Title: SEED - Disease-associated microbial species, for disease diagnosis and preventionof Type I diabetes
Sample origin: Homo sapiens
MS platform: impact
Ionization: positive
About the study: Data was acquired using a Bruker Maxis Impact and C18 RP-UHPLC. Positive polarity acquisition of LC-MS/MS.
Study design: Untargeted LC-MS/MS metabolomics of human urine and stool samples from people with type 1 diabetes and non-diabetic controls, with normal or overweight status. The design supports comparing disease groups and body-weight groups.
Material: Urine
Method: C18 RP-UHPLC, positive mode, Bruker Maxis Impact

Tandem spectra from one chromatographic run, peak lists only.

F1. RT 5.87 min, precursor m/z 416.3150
95.0849; 0.37
105.0698; 0.25
107.0854; 0.31
109.0994; 0.24
119.0848; 0.55
121.0989; 0.31
135.1163; 0.36
145.0988; 0.38
147.1170; 0.26
149.1321; 0.40
159.1166; 0.27
161.1326; 0.39
201.1617; 0.24
215.1773; 0.31
341.2866; 0.32
413.2879; 0.97
414.2908; 0.84
416.3093; 1.00

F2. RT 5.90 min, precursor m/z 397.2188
133.1015; 0.13
229.0723; 0.15
231.0891; 0.19
247.0863; 0.22
287.1145; 0.13
321.2908; 0.46
335.1903; 0.22
351.1842; 0.19
351.2979; 0.16
353.2007; 0.38
363.2994; 0.22
369.1946; 0.28
371.2100; 0.36
373.2214; 0.14
381.3114; 0.29
395.1494; 0.20
395.2523; 0.31
397.2206; 1.00

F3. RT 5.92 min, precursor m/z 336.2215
105.0325; 0.25
105.0693; 0.16
117.0662; 0.15
119.0841; 0.23
145.1014; 0.19
149.0593; 0.44
150.0622; 0.15
178.9987; 0.33
197.0107; 0.25
215.0224; 0.42
217.0728; 0.16
231.0893; 0.14
245.1024; 0.18
247.0822; 0.15
294.2424; 0.14
316.2270; 0.25
334.2058; 0.24
336.2208; 1.00

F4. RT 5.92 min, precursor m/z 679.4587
337.1039; 0.28
338.1086; 0.06
357.2779; 0.03
363.1187; 0.05
363.2104; 0.02
364.1201; 0.02
365.1352; 0.24
365.1932; 0.04
365.2283; 0.07
366.1393; 0.06
366.2326; 0.02
367.1448; 0.01
367.2085; 0.12
368.2113; 0.02
415.2809; 0.08
416.2861; 0.02
677.4412; 0.08
679.4589; 1.00

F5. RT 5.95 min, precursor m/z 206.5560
77.0373; 0.14
95.0490; 0.19
105.0331; 1.00
106.0365; 0.09
117.0007; 0.06
160.9926; 0.26
178.9997; 0.54
184.0049; 0.06
197.0105; 0.77
198.0146; 0.05

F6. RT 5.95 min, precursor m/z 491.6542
105.0327; 0.44
149.0588; 0.67
150.0621; 0.07
179.0007; 0.05
197.0112; 0.09
215.0218; 0.11
267.0532; 0.07
285.0632; 0.09
334.0954; 1.00
335.0983; 0.14
371.0790; 0.15
389.0894; 0.10
475.1051; 0.36
476.1086; 0.10

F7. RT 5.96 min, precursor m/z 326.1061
105.0328; 0.74
106.0370; 0.06
149.0587; 1.00
150.0624; 0.08
199.0442; 0.16
225.0608; 0.09
303.0700; 0.04

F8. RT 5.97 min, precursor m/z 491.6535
105.0326; 0.44
149.0586; 0.66
150.0619; 0.07
179.0005; 0.05
197.0109; 0.08
215.0215; 0.10
267.0524; 0.07
285.0630; 0.09
334.0950; 1.00
335.0976; 0.13
371.0786; 0.15
389.0889; 0.09
475.1046; 0.35
476.1077; 0.10

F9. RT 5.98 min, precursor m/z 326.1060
95.0482; 0.04
105.0327; 0.79
106.0359; 0.07
149.0588; 1.00
150.0620; 0.05
181.0336; 0.05
199.0439; 0.17
225.0586; 0.10
303.0687; 0.04

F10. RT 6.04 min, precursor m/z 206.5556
56.9653; 0.04
77.0377; 0.12
95.0479; 0.14
105.0327; 0.97
106.0376; 0.05
117.0006; 0.06
160.9895; 0.25
179.0003; 0.58
180.0038; 0.05
197.0109; 1.00
198.0139; 0.06

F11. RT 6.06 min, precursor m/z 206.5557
56.9656; 0.06
77.0384; 0.12
78.0410; 0.04
84.9588; 0.10
95.0490; 0.21
105.0331; 1.00
160.9883; 0.22
165.9906; 0.04
178.9998; 0.60
180.0002; 0.04
184.0030; 0.05
197.0112; 0.83

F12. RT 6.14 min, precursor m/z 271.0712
77.0364; 0.08
93.0690; 0.08
95.0484; 0.10
95.0833; 0.10
99.0440; 0.11
105.0321; 1.00
145.0157; 0.18
149.0583; 0.40
160.9894; 0.24
163.0269; 0.27
179.0012; 0.29
181.0365; 0.15
197.0109; 0.53
203.0563; 0.12
215.0218; 0.69
216.0244; 0.09
263.0411; 0.09
267.0544; 0.09

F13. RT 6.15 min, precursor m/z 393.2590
105.0325; 0.11
119.0833; 0.08
135.1155; 0.07
229.0744; 0.12
243.0890; 0.09
245.0637; 0.10
247.0835; 0.09
261.0989; 0.07
337.2025; 0.13
353.1706; 0.09
355.2120; 0.54
356.2247; 0.08
371.2100; 0.08
373.2249; 0.73
374.2293; 0.08
391.2341; 0.29
391.3307; 0.07
393.2589; 1.00

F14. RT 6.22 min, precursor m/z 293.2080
79.0550; 0.10
81.0704; 0.13
93.0686; 0.09
95.0477; 0.50
95.0848; 0.13
107.0475; 0.10
107.0838; 0.10
119.0842; 0.14
131.0837; 0.12
145.0994; 0.13
149.0936; 0.21
151.1099; 1.00
163.1094; 0.26
215.0211; 0.14
223.1290; 0.09
249.0635; 0.09
291.1918; 0.11
293.2096; 0.36

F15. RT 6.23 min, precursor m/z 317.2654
95.0840; 0.07
105.0323; 0.42
109.1001; 0.06
149.0580; 1.00
150.0617; 0.13

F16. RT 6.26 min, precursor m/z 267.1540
83.0836; 0.07
91.0538; 0.06
93.0662; 0.07
141.0896; 0.06
158.1887; 0.07
173.0118; 0.06
197.0097; 0.10
197.0515; 0.07
207.0272; 0.07
213.0388; 0.07
215.0208; 0.18
215.0597; 0.09
243.0866; 0.10
247.0849; 0.06
249.1451; 0.19
265.1388; 0.13
265.2614; 0.51
267.1536; 1.00

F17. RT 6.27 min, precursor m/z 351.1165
95.0836; 0.06
119.0848; 0.06
215.0576; 0.10
229.0723; 0.09
231.0512; 0.08
231.0855; 0.07
233.0662; 0.12
243.0910; 0.06
245.0659; 0.06
247.0803; 0.10
249.0649; 0.07
291.2789; 0.13
311.1874; 0.14
329.1983; 0.08
335.3001; 0.08
349.1881; 0.09
349.2339; 0.07
351.1167; 1.00

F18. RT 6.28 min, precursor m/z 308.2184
93.0687; 0.07
95.0849; 0.05
107.0834; 0.05
109.1006; 0.05
122.0598; 0.11
135.0807; 0.06
164.1051; 0.87
165.1095; 0.09
178.1203; 0.13
192.1367; 1.00
193.1384; 0.11
231.0517; 0.07
262.2124; 0.09
288.1947; 0.11
290.2105; 0.18
291.2794; 0.11
293.2072; 0.07
306.2037; 0.06

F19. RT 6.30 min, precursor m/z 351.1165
91.0536; 0.02
95.0853; 0.03
151.1100; 0.03
165.0894; 0.04
207.0986; 0.02
215.0175; 0.02
217.0698; 0.02
229.0707; 0.04
231.0547; 0.02
245.0632; 0.02
247.0827; 0.06
261.0995; 0.03
291.2742; 0.05
311.1841; 0.08
329.1949; 0.05
349.1777; 0.03
349.2296; 0.04
351.1163; 1.00

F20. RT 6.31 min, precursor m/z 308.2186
80.0495; 0.06
107.0833; 0.10
109.0758; 0.05
122.0600; 0.08
125.0937; 0.09
135.0785; 0.06
138.1269; 0.07
164.1052; 1.00
165.1096; 0.07
178.1196; 0.14
192.1361; 0.81
193.1403; 0.09
262.2150; 0.11
288.1940; 0.12
290.2072; 0.17
291.2767; 0.40
292.2775; 0.10
306.2057; 0.05

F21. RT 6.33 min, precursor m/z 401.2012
105.0315; 0.05
109.0992; 0.05
133.1004; 0.04
149.0579; 0.13
215.0202; 0.04
233.0654; 0.04
271.0660; 0.07
289.0746; 0.05
311.1853; 0.11
312.1882; 0.06
329.1968; 0.12
345.1401; 0.35
346.1409; 0.04
371.2085; 0.07
398.3312; 0.04
399.2736; 0.05
399.3054; 0.14
401.2020; 1.00

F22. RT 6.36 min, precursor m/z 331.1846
91.0528; 0.07
95.0851; 0.05
105.0317; 0.28
105.0685; 0.04
119.0472; 0.51
120.0502; 0.06
135.0423; 0.57
136.0471; 0.07
149.0574; 1.00
150.0604; 0.10
163.0729; 0.63
164.0760; 0.07
222.0044; 0.05
311.1834; 0.09
329.1951; 0.05
331.1833; 0.16

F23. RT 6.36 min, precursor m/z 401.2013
95.0840; 0.08
105.0326; 0.12
107.0826; 0.05
149.0582; 0.17
215.0195; 0.07
217.0745; 0.06
247.0824; 0.08
263.0768; 0.06
271.0645; 0.06
311.1851; 0.15
312.1882; 0.06
329.1943; 0.12
330.1966; 0.08
345.1400; 0.42
346.1428; 0.06
371.2098; 0.06
399.3027; 0.14
401.2006; 1.00

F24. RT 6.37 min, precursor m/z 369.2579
81.0320; 0.35
93.0690; 0.24
95.0485; 0.22
95.0841; 0.19
107.0849; 0.35
109.0999; 0.18
133.0991; 0.41
135.1149; 0.43
147.1135; 0.38
151.1098; 1.00
161.1316; 0.18
235.1656; 0.37
245.0712; 0.19
249.2151; 0.27
277.2112; 0.56
367.1818; 0.48
367.3278; 0.76
369.2577; 0.60

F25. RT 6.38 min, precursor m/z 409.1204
81.0688; 0.08
95.0842; 0.10
105.0333; 0.13
105.0678; 0.10
121.1000; 0.10
131.0829; 0.08
133.1004; 0.08
149.0947; 0.12
151.0730; 0.09
159.1145; 0.08
261.1807; 0.08
351.1769; 0.08
405.1582; 0.20
407.1456; 0.10
407.2360; 0.12
407.2726; 0.12
407.3223; 0.17
409.1205; 1.00

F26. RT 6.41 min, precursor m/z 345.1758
105.0316; 0.16
121.0966; 0.02
158.9780; 0.03
163.0735; 0.11
177.0098; 0.02
215.0398; 0.07
233.0523; 0.19
284.2915; 0.03
289.1136; 0.51
290.1177; 0.06
343.2211; 0.05
345.1753; 1.00

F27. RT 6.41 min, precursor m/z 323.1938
109.0031; 0.12
136.9973; 1.00
155.0079; 0.11
305.2914; 0.10

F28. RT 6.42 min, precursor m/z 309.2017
81.0697; 0.06
105.0313; 0.20
107.0835; 0.07
109.1002; 0.05
123.0436; 0.10
135.0775; 0.04
135.1153; 0.05
147.1156; 0.04
151.1114; 0.05
163.0735; 0.09
165.0885; 1.00
166.0919; 0.10
179.1033; 0.21
193.1189; 0.39
194.1223; 0.04
263.2011; 0.06
282.0237; 0.06
291.1966; 0.05

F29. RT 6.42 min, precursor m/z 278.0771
81.0686; 0.10
95.0482; 0.13
95.0831; 0.10
100.9887; 0.09
105.0324; 1.00
109.1010; 0.08
113.0578; 0.09
118.9983; 0.10
145.0129; 0.17
149.0568; 0.43
160.9883; 0.23
163.0247; 0.36
178.9992; 0.34
181.0363; 0.18
197.0094; 0.68
215.0190; 0.97
216.0225; 0.08
267.0505; 0.11

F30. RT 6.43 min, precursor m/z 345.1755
105.0315; 0.17
106.0351; 0.02
107.0824; 0.03
135.1182; 0.02
149.0103; 0.02
163.0725; 0.12
215.0408; 0.07
228.9741; 0.02
233.0499; 0.17
234.0554; 0.02
284.2899; 0.06
289.1133; 0.44
290.1183; 0.05
343.2198; 0.09
345.1757; 1.00

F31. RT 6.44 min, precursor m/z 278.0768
81.0706; 0.08
95.0470; 0.14
95.0835; 0.11
100.9893; 0.09
105.0317; 0.91
137.0092; 0.08
142.9983; 0.09
145.0141; 0.26
149.0571; 0.36
160.9876; 0.15
163.0248; 0.46
178.9992; 0.42
181.0362; 0.31
197.0099; 0.63
198.0132; 0.09
215.0194; 1.00
216.0227; 0.10
267.0497; 0.14

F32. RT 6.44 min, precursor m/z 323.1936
109.0029; 0.11
136.9972; 1.00
155.0082; 0.13
305.2896; 0.05

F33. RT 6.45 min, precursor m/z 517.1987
105.0317; 0.13
149.0571; 1.00
150.0602; 0.10
193.0837; 0.06
233.0741; 0.11
459.2422; 0.08
515.3503; 0.11

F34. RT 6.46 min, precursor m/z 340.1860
69.0691; 0.05
95.0833; 0.05
103.0515; 0.19
105.0318; 0.19
112.0737; 0.63
113.0779; 0.06
131.0466; 1.00
132.0500; 0.08
138.0891; 0.18
161.0567; 0.28
163.0719; 0.07
164.1051; 0.25
178.1204; 0.07
179.1277; 0.48
223.0710; 0.05
228.9749; 0.09
338.1050; 0.15
340.1864; 0.31

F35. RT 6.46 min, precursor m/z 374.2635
81.0314; 0.04
95.0816; 0.05
105.0325; 0.08
107.0481; 0.07
123.0417; 1.00
124.0452; 0.08
137.0578; 0.06
149.0576; 0.16
163.0717; 0.19
177.0860; 0.04
280.2984; 0.05
282.3119; 0.10
301.1731; 0.10
310.3030; 0.08
328.3177; 0.05
356.3110; 0.08
371.2725; 0.05
374.2629; 0.42

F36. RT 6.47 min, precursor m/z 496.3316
86.0943; 0.06
104.1049; 0.22
124.9985; 0.05
149.0573; 0.05
163.0728; 0.05
184.0705; 1.00
185.0730; 0.07
258.1043; 0.05
261.1044; 0.07
313.2693; 0.06
333.2332; 0.06
478.3263; 0.04
493.3024; 0.06
496.3321; 0.20

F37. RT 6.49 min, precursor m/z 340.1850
103.0520; 0.16
105.0313; 0.15
112.0740; 0.73
113.0765; 0.06
131.0465; 1.00
138.0884; 0.28
150.0893; 0.07
151.0941; 0.06
156.9867; 0.06
161.0570; 0.46
163.0707; 0.12
164.1025; 0.19
178.1202; 0.10
179.1273; 0.62
227.0998; 0.10
338.1068; 0.26
338.3245; 0.06
340.1884; 0.27

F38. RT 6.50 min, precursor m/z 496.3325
86.0952; 0.05
104.1050; 0.28
124.9974; 0.08
184.0700; 1.00
185.0725; 0.08
261.1070; 0.09
313.2689; 0.05
478.3224; 0.05
493.2802; 0.04
493.3129; 0.07
494.3133; 0.04
496.3334; 0.21

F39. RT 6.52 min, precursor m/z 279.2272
67.0536; 0.17
79.0519; 0.19
81.0686; 0.93
93.0677; 0.27
95.0840; 1.00
105.0670; 0.16
107.0834; 0.25
109.0982; 0.24
121.0997; 0.13
123.1153; 0.15
131.0841; 0.15
135.1133; 0.16
147.1128; 0.14
149.1294; 0.14
179.0000; 0.17
197.0087; 0.44
215.0203; 0.62
279.2282; 0.13

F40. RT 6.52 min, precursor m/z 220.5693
77.0384; 0.05
95.0471; 0.12
105.0320; 0.61
106.0352; 0.05
116.9983; 0.06
150.9831; 0.04
160.9876; 0.18
178.9981; 0.34
197.0086; 0.81
198.0114; 0.05
215.0193; 1.00
216.0236; 0.06

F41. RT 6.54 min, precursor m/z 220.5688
77.0380; 0.08
95.0474; 0.15
105.0320; 0.71
106.0340; 0.06
116.9993; 0.07
150.9796; 0.05
160.9883; 0.18
178.9983; 0.34
197.0082; 0.72
198.0119; 0.04
215.0184; 1.00
216.0213; 0.08

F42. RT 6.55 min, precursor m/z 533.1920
105.0310; 0.89
106.0338; 0.09
163.0721; 0.79
164.0757; 0.09
178.9981; 0.05
197.0080; 0.08
215.0187; 0.11
362.1219; 0.89
363.1248; 0.07
399.1040; 0.10
503.1291; 1.00
504.1331; 0.30
505.1316; 0.05
521.1407; 0.10
530.2933; 0.04
530.3389; 0.05
530.3934; 0.04
531.3465; 0.25

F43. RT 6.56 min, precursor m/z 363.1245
105.0313; 1.00
106.0345; 0.15
163.0722; 0.54
164.0758; 0.15
178.9984; 0.08
197.0083; 0.17
215.0188; 0.22

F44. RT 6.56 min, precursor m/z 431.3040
97.0983; 0.13
105.0313; 0.37
106.0480; 0.47
116.0312; 0.21
135.1137; 0.14
145.0578; 1.00
161.1294; 0.20
163.0707; 0.32
197.0092; 0.12
215.0186; 0.14
233.2222; 0.14
251.2332; 0.24
255.2077; 0.44
273.2166; 0.52
280.2608; 0.26
365.1282; 0.14
415.3138; 0.12
429.3115; 0.12

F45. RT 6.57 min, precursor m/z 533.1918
105.0311; 0.90
106.0346; 0.07
163.0718; 0.74
164.0761; 0.09
197.0078; 0.07
215.0182; 0.12
359.0737; 0.05
362.1211; 0.85
363.1253; 0.11
399.1053; 0.09
503.1292; 1.00
504.1313; 0.30
505.1353; 0.06
521.1385; 0.10
522.1439; 0.04
531.3461; 0.14

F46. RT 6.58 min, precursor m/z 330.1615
95.0841; 0.09
105.0312; 1.00
106.0330; 0.11
149.0559; 0.82
160.9895; 0.12
163.0717; 0.22
178.9998; 0.32
197.0077; 0.40
203.0576; 0.08
214.9854; 0.06
215.0187; 0.57
216.0199; 0.07
217.0712; 0.09
227.0876; 0.06
231.0876; 0.07
245.0664; 0.06
265.1018; 0.05
313.0953; 0.07

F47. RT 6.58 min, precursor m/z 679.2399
335.1874; 0.05
335.2117; 0.06
337.0985; 1.00
338.1015; 0.19
365.1295; 0.63
366.1329; 0.16
676.3911; 0.10
676.8932; 0.08
677.3964; 0.05

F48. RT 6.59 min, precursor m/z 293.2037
93.0680; 0.05
95.0834; 0.09
105.0312; 0.16
105.0675; 0.05
116.9980; 0.07
160.9877; 0.18
178.9975; 0.39
197.0080; 0.67
215.0189; 1.00
215.0550; 0.05
216.0226; 0.06
233.0285; 0.08
245.1873; 0.07
293.2022; 0.06

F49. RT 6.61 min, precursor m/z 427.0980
105.0315; 0.87
133.0992; 0.16
147.1138; 0.14
149.0920; 0.22
163.0713; 0.44
178.9976; 0.17
197.0083; 0.28
215.0184; 0.55
253.1891; 0.17
271.2004; 0.20
322.3037; 0.52
337.1992; 0.18
355.2100; 0.18
401.1617; 0.15
419.1684; 0.23
425.2126; 0.29
425.2816; 1.00
427.0994; 0.43

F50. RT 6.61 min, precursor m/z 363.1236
93.0696; 0.05
105.0310; 1.00
106.0335; 0.16
107.0829; 0.07
155.0829; 0.05
163.0717; 0.56
164.0766; 0.22
178.9962; 0.08
197.0068; 0.04
215.0168; 0.10
243.0952; 0.04
245.0624; 0.06
305.2883; 0.15
347.3013; 0.19
361.2208; 0.05

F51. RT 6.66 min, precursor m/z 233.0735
77.0368; 0.08
95.0466; 0.09
105.0315; 0.62
106.0330; 0.05
160.9876; 0.22
178.9978; 0.40
179.9996; 0.05
197.0080; 0.69
198.0111; 0.08
215.0178; 1.00
216.0223; 0.08

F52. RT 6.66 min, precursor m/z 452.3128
89.0570; 0.23
105.0302; 0.15
107.0682; 0.08
111.0408; 0.13
145.1191; 0.30
155.0667; 1.00
156.0695; 0.07
157.0828; 0.25
163.0708; 0.08
163.1288; 0.37
173.0774; 0.13
217.1023; 0.20
255.1541; 0.11
261.1274; 0.08
313.1542; 0.07
317.1902; 0.24
331.1453; 0.35
449.2770; 0.14

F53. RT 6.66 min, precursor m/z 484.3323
105.0311; 0.15
107.0831; 0.16
110.0576; 0.48
135.1141; 0.19
147.1142; 0.21
149.1283; 0.19
161.1284; 0.17
177.1236; 0.16
192.0981; 0.35
211.1436; 0.15
215.1744; 0.20
229.1537; 0.18
321.2535; 0.34
339.2624; 0.82
340.2646; 0.21
419.1705; 0.29
448.3124; 1.00
449.3154; 0.34

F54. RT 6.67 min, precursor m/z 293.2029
77.0360; 0.05
91.0524; 0.07
93.0675; 0.11
95.0457; 0.06
105.0318; 0.55
121.0993; 0.05
145.0134; 0.09
149.0568; 0.15
151.1090; 0.09
160.9885; 0.16
161.1291; 0.05
163.0238; 0.15
178.9975; 0.43
179.1404; 0.08
181.0347; 0.11
197.0085; 0.80
215.0180; 1.00
285.0589; 0.07

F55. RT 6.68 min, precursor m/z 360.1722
105.0307; 1.00
106.0341; 0.07
163.0714; 0.98
164.0749; 0.07
178.9974; 0.06
197.0075; 0.10
215.0174; 0.13

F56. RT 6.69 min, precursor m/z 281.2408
81.0676; 0.12
83.0835; 0.08
91.0527; 0.09
93.0675; 0.08
95.0832; 0.25
97.0983; 0.11
105.0670; 0.18
107.0835; 0.10
109.0992; 0.12
119.0826; 0.12
121.0987; 0.08
133.0967; 0.14
135.1133; 0.10
147.1138; 0.14
161.1295; 0.09
175.1426; 0.07
245.2212; 0.07
279.2741; 1.00

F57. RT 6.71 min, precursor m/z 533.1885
105.0305; 0.96
106.0338; 0.08
163.0712; 1.00
164.0747; 0.11
178.9965; 0.05
197.0071; 0.08
215.0173; 0.13
301.1021; 0.27
362.1192; 0.80
363.1216; 0.10
381.0919; 0.15
399.1017; 0.47
400.1048; 0.11
503.1257; 0.92
504.1295; 0.28
505.1314; 0.06
521.1359; 0.27
522.1396; 0.09

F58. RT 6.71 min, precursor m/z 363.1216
105.0305; 1.00
106.0339; 0.14
160.9869; 0.05
163.0710; 0.49
164.0740; 0.14
178.9970; 0.11
197.0071; 0.18
215.0173; 0.26
243.0927; 0.06

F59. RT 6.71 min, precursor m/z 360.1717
105.0305; 1.00
106.0341; 0.06
163.0711; 0.96
164.0743; 0.08
178.9972; 0.06
197.0070; 0.10
215.0171; 0.14

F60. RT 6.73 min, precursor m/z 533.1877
105.0303; 0.88
106.0337; 0.08
163.0709; 1.00
164.0743; 0.11
178.9967; 0.05
197.0069; 0.09
215.0167; 0.12
301.1018; 0.30
362.1187; 0.84
363.1212; 0.11
381.0916; 0.17
399.1014; 0.51
400.1044; 0.11
503.1251; 0.94
504.1288; 0.29
505.1298; 0.06
521.1345; 0.28
522.1384; 0.09

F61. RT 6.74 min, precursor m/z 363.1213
95.0461; 0.04
105.0304; 1.00
106.0337; 0.15
160.9866; 0.06
163.0709; 0.52
164.0739; 0.16
178.9965; 0.10
197.0068; 0.20
215.0167; 0.27
243.0926; 0.10

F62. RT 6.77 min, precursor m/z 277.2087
79.0527; 0.06
81.0306; 0.10
81.0672; 0.07
91.0518; 0.09
93.0665; 0.07
95.0814; 0.09
105.0284; 0.06
105.0680; 0.06
107.0817; 0.08
109.0966; 0.10
119.0813; 0.12
160.9857; 0.12
165.1214; 0.07
178.9969; 0.37
197.0070; 0.49
215.0163; 1.00
216.0180; 0.07
229.0289; 0.07

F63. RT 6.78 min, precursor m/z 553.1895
105.0312; 0.03
106.0469; 0.03
133.0843; 0.01
163.0713; 0.05
233.0730; 0.02
333.0857; 0.24
334.0911; 0.04
362.1164; 0.02
388.2940; 0.01
431.1564; 0.15
432.1596; 0.04
473.3326; 0.01
503.1226; 0.01
550.3065; 0.02
550.3616; 0.01
551.3080; 0.04
551.6433; 0.02
553.1908; 1.00

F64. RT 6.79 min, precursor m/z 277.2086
81.0316; 0.17
81.0676; 0.08
93.0680; 0.17
95.0481; 0.09
95.0834; 0.10
105.0295; 0.08
105.0674; 0.12
107.0828; 0.15
119.0821; 0.16
147.1132; 0.10
151.1077; 0.09
160.9867; 0.22
165.1235; 0.08
178.9976; 0.45
197.0065; 0.72
199.0412; 0.11
215.0166; 1.00
277.2083; 0.11

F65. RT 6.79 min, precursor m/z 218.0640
77.0370; 0.14
95.0479; 0.16
105.0309; 0.90
106.0380; 0.05
116.9997; 0.05
150.9796; 0.07
160.9876; 0.20
168.9881; 0.05
178.9969; 0.35
197.0071; 0.62
215.0170; 1.00
216.0176; 0.05

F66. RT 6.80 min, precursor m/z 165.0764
77.0366; 0.21
95.0463; 0.27
105.0318; 1.00
106.0349; 0.11

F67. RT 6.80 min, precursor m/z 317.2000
105.0303; 0.39
149.0554; 1.00
150.0591; 0.10

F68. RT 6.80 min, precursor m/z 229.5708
77.0365; 0.08
95.0464; 0.10
105.0310; 0.76
160.9870; 0.18
163.0712; 0.05
178.9965; 0.39
197.0063; 0.63
215.0166; 1.00
216.0210; 0.05

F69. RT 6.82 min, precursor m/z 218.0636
77.0388; 0.09
95.0464; 0.18
105.0321; 0.72
106.0338; 0.07
116.9953; 0.11
150.9779; 0.06
160.9860; 0.18
169.0478; 0.06
178.9968; 0.41
185.0429; 0.07
193.0325; 0.07
197.0072; 0.68
198.0029; 0.05
215.0170; 1.00
216.0206; 0.15

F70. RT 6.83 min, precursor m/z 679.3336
133.0818; 0.06
319.1865; 0.04
337.0958; 0.26
337.1964; 0.25
338.0996; 0.05
338.1994; 0.06
355.2075; 0.08
365.1261; 1.00
366.1299; 0.23
677.4259; 0.17
679.3339; 0.19

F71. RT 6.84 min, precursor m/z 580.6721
89.0589; 0.08
121.0633; 0.04
133.0844; 0.12
144.0757; 0.06
166.0895; 0.04
177.1106; 0.07
221.1374; 0.02
247.2032; 0.06
291.2298; 0.03
363.1754; 0.03
407.2000; 0.07
451.2270; 0.07
495.2525; 0.05
578.3602; 0.05
578.6642; 0.43
578.8625; 0.03
578.9991; 0.37
580.6703; 1.00

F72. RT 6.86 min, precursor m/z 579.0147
89.0583; 0.60
121.0634; 0.48
133.0845; 1.00
144.0758; 0.46
166.0890; 0.36
177.1108; 0.59
221.1350; 0.17
247.2038; 0.61
291.2292; 0.33
363.1759; 0.25
407.2010; 0.51
451.2260; 0.66
452.2294; 0.17
495.2526; 0.39
576.3842; 0.19
577.3226; 0.18
577.3748; 0.20

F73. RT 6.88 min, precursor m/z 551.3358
89.0613; 0.10
121.0659; 0.08
133.0875; 0.15
144.0796; 0.05
165.0931; 0.03
166.0934; 0.04
177.1155; 0.08
247.2103; 0.09
251.0842; 0.03
291.2367; 0.04
407.2112; 0.07
451.2389; 0.08
495.2649; 0.06
548.3797; 0.03
549.3274; 0.78
549.6609; 0.58
551.3342; 1.00

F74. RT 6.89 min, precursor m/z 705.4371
89.0609; 0.03
121.0664; 0.01
133.0877; 0.05
144.0792; 0.02
147.0828; 0.01
166.0930; 0.02
177.1151; 0.03
188.1065; 0.01
247.2098; 0.04
291.2373; 0.03
407.2109; 0.01
451.2385; 0.02
495.2655; 0.01
702.4278; 0.06
702.9302; 0.05
703.4324; 0.03
703.9336; 0.01
705.4366; 1.00
